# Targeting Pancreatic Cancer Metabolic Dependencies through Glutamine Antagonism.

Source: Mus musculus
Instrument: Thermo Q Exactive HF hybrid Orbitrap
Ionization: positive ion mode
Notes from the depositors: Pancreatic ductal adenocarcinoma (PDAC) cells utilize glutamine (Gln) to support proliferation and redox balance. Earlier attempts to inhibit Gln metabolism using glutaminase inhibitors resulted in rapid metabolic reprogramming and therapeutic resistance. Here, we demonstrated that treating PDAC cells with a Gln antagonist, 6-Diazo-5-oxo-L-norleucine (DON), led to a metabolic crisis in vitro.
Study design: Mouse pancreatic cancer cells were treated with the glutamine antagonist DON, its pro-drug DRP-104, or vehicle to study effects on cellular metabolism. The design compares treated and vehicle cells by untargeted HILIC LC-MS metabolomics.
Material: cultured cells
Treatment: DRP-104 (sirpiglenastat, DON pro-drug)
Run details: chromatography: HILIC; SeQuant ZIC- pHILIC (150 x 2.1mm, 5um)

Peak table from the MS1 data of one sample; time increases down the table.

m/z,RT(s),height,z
78.013,1233,4.9e4,-
243.206,1234,3.6e4,-
176.961,1236,4.1e4,-
75.100,1238,6.1e4,-
212.040,1240,6.8e4,-
185.173,1240,4.9e4,-
121.916,1256,4.2e4,-
212.034,1260,4.8e4,-
212.150,1264,6.2e4,-
212.040,1274,6.6e4,-
212.034,1278,4.8e4,-
121.915,1278,4.0e4,-
212.150,1279,6.2e4,-
121.914,1282,3.8e4,-
212.039,1284,6.6e4,-
147.984,1297,7.1e4,-
121.915,1297,3.9e4,-
212.040,1299,4.7e4,-
252.048,1303,4.0e4,-
121.916,1303,3.9e4,-
212.151,1305,6.9e4,-
212.034,1305,4.4e4,-
212.038,1306,6.2e4,-
121.917,1313,3.6e4,-
212.040,1314,6.6e4,-
212.034,1316,5.5e4,-
121.916,1320,3.8e4,-
121.966,1331,1.2e5,-
212.041,1338,4.5e4,-
212.149,1342,6.0e4,-
212.039,1343,7.0e4,-
121.917,1343,3.9e4,-
212.040,1348,6.6e4,-
212.151,1350,7.4e4,-
212.152,1359,5.8e4,-
374.902,1362,4.3e4,-
121.917,1370,3.8e4,-
193.095,1371,6.9e4,-
212.039,1373,7.3e4,-
252.048,1374,4.8e4,-
121.916,1375,4.1e4,-
121.919,1384,3.9e4,-
103.956,1390,1.1e5,-
212.151,1390,6.9e4,-
445.163,1392,7.8e4,-
212.039,1400,7.0e4,-
212.152,1401,7.3e4,-
252.048,1407,3.8e4,-
121.966,1411,1.4e5,-
143.040,1415,1.2e5,-
212.150,1415,6.5e4,-
121.919,1416,3.9e4,-
103.956,1419,1.1e5,-
121.966,1426,1.3e5,-
103.956,1429,1.1e5,-
144.928,1434,1.8e5,-
121.966,1435,1.1e5,-
186.912,1439,1.7e5,-
212.152,1448,5.3e4,-
226.904,1449,1.0e5,-
266.896,1449,4.7e4,-
212.039,1450,5.7e4,-
212.040,1454,5.1e4,-
130.966,1460,7.6e4,-
212.150,1463,5.5e4,-
121.919,1463,3.8e4,-
128.979,1472,2.1e5,-
103.956,1472,1.1e5,-
144.927,1472,9.4e4,-
102.128,1472,4.4e4,-
115.123,1472,3.9e4,-
186.912,1473,5.2e4,-
140.971,1473,4.8e4,-
710.075,1473,4.0e4,-
256.058,1475,2.7e5,-
129.006,1475,1.3e5,-
121.966,1475,6.8e4,-
78.039,1477,2.3e5,-
78.028,1477,2.0e5,-
129.301,1477,1.6e5,-
236.072,1477,1.4e5,-
78.049,1477,1.1e5,-
139.123,1477,9.2e4,-
123.964,1477,6.3e4,-
130.159,1477,6.1e4,-
84.964,1477,4.6e4,-
180.964,1477,3.9e4,-
121.937,1479,2.7e5,-
78.026,1479,2.4e5,-
78.037,1479,1.5e5,-
128.923,1479,8.9e4,-
226.904,1479,6.7e4,-
78.014,1481,2.9e5,-
235.080,1481,2.0e5,-
128.507,1481,1.5e5,-
129.401,1481,1.4e5,-
128.609,1481,1.3e5,-
129.299,1481,1.2e5,-
464.856,1481,8.5e4,-
128.850,1481,7.6e4,-
316.906,1481,6.2e4,-
78.010,1481,5.7e4,-
202.180,1481,4.1e4,-
78.038,1483,2.3e5,-
121.896,1483,2.2e5,-
791.792,1483,1.6e5,-
121.898,1483,1.2e5,-
674.835,1483,1.2e5,-
886.762,1483,1.1e5,-
500.328,1483,9.7e4,-
84.964,1483,9.0e4,-
739.812,1483,8.8e4,-
355.897,1483,8.4e4,-
234.787,1483,5.3e4,-
697.819,1483,4.3e4,-
643.836,1485,1.9e5,-
128.973,1485,1.5e5,-
129.402,1485,1.3e5,-
128.975,1485,1.2e5,-
917.766,1485,1.2e5,-
128.970,1485,1.2e5,-
78.012,1485,1.1e5,-
121.910,1485,1.1e5,-
128.896,1485,1.0e5,-
78.035,1485,1.0e5,-
655.329,1485,9.7e4,-
895.782,1485,9.3e4,-
946.792,1485,8.6e4,-
301.492,1485,8.6e4,-
948.766,1485,8.2e4,-
593.329,1485,8.2e4,-
78.023,1485,8.2e4,-
467.343,1485,7.8e4,-
487.493,1485,7.4e4,-
121.945,1485,7.1e4,-
666.319,1485,7.1e4,-
781.303,1485,6.1e4,-
121.949,1485,6.0e4,-
128.712,1485,5.9e4,-
87.261,1485,5.9e4,-
128.906,1485,5.8e4,-
235.048,1485,5.8e4,-
357.988,1485,5.8e4,-
562.329,1485,5.6e4,-
78.045,1485,5.6e4,-
78.002,1485,5.6e4,-
168.970,1485,5.2e4,-
121.908,1485,5.2e4,-
128.998,1485,4.9e4,-
332.868,1485,3.9e4,-
78.026,1487,2.8e5,-
477.845,1487,2.7e5,-
248.930,1487,2.5e5,-
780.800,1487,2.4e5,-
393.863,1487,2.4e5,-
234.982,1487,2.3e5,-
749.802,1487,2.0e5,-
685.826,1487,2.0e5,-
822.739,1487,1.9e5,-
976.665,1487,1.8e5,-
528.854,1487,1.7e5,-
817.719,1487,1.7e5,-
625.801,1487,1.7e5,-
497.854,1487,1.7e5,-
78.004,1487,1.5e5,-
169.980,1487,1.5e5,-
811.800,1487,1.5e5,-
837.717,1487,1.4e5,-
844.722,1487,1.4e5,-
78.049,1487,1.3e5,-
824.764,1487,1.2e5,-
950.738,1487,1.1e5,-
689.773,1487,1.1e5,-
121.959,1487,1.1e5,-
740.781,1487,1.0e5,-
340.995,1487,9.9e4,-
939.745,1487,9.5e4,-
559.854,1487,9.3e4,-
78.031,1487,9.3e4,-
413.872,1487,9.2e4,-
659.274,1487,9.1e4,-
582.338,1487,9.0e4,-
910.692,1487,8.8e4,-
359.239,1487,8.6e4,-
753.745,1487,8.4e4,-
937.773,1487,7.7e4,-
897.755,1487,7.2e4,-
121.850,1487,6.5e4,-
708.311,1487,5.3e4,-
275.075,1487,5.2e4,-
87.260,1487,5.1e4,-
121.886,1487,5.0e4,-
208.001,1487,4.7e4,-
634.817,1489,3.0e5,-
121.893,1489,2.9e5,-
665.817,1489,2.8e5,-
826.736,1489,2.7e5,-
928.755,1489,2.7e5,-
954.683,1489,2.5e5,-
550.835,1489,2.4e5,-
